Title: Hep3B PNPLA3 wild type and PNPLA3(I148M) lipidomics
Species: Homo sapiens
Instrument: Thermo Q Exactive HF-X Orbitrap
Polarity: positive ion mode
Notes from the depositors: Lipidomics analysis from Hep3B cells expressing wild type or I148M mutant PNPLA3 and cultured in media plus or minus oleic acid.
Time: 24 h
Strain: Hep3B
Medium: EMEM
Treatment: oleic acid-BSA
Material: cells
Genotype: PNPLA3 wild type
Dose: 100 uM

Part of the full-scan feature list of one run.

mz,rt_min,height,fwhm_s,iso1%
848.7705,21.68,1.2e6,4,-
420.3186,21.68,9.5e5,4,-
565.5657,21.68,7.9e5,5,-
408.3687,21.68,5.8e5,5,-
1339.2799,21.70,3.9e6,4,-
680.6341,21.70,2.6e6,5,-
1331.2317,21.70,2.4e6,6,80
663.6080,21.70,2.1e6,5,-
381.3516,21.70,1.8e6,4,-
758.6814,21.70,1.7e6,5,-
1990.9709,21.71,6.1e6,4,-
1316.2977,21.71,3.4e6,4,82
1352.2970,21.71,1.7e6,7,110
1301.2672,21.71,1.2e6,4,-
674.6720,21.73,4.5e6,4,-
368.2798,21.73,1.7e6,5,-
372.4469,21.73,1.5e6,6,-
1028.9175,21.73,7.9e5,13,-
273.2576,21.74,7.6e6,6,29
203.1796,21.74,6.5e6,6,-
1309.2521,21.74,6.1e6,5,101
217.1952,21.74,6.1e6,5,19
219.2108,21.74,5.1e6,6,-
313.2888,21.74,3.9e6,6,33
746.6575,21.74,3.8e6,14,-
327.3047,21.74,2.9e6,5,-
205.1952,21.74,2.6e6,6,-
255.2107,21.74,2.4e6,6,-
386.3781,21.74,2.1e6,5,-
235.2420,21.74,1.9e6,6,-
219.7607,21.74,1.9e6,5,-
231.2109,21.74,1.4e6,5,-
219.8724,21.74,1.4e6,5,-
737.6952,21.74,1.2e6,6,-
249.2578,21.74,1.2e6,5,-
387.3810,21.74,1.0e6,5,-
219.8782,21.74,9.8e5,4,-
229.1952,21.76,7.8e6,5,14
233.2265,21.76,7.0e6,5,18
201.1639,21.76,6.2e6,5,21
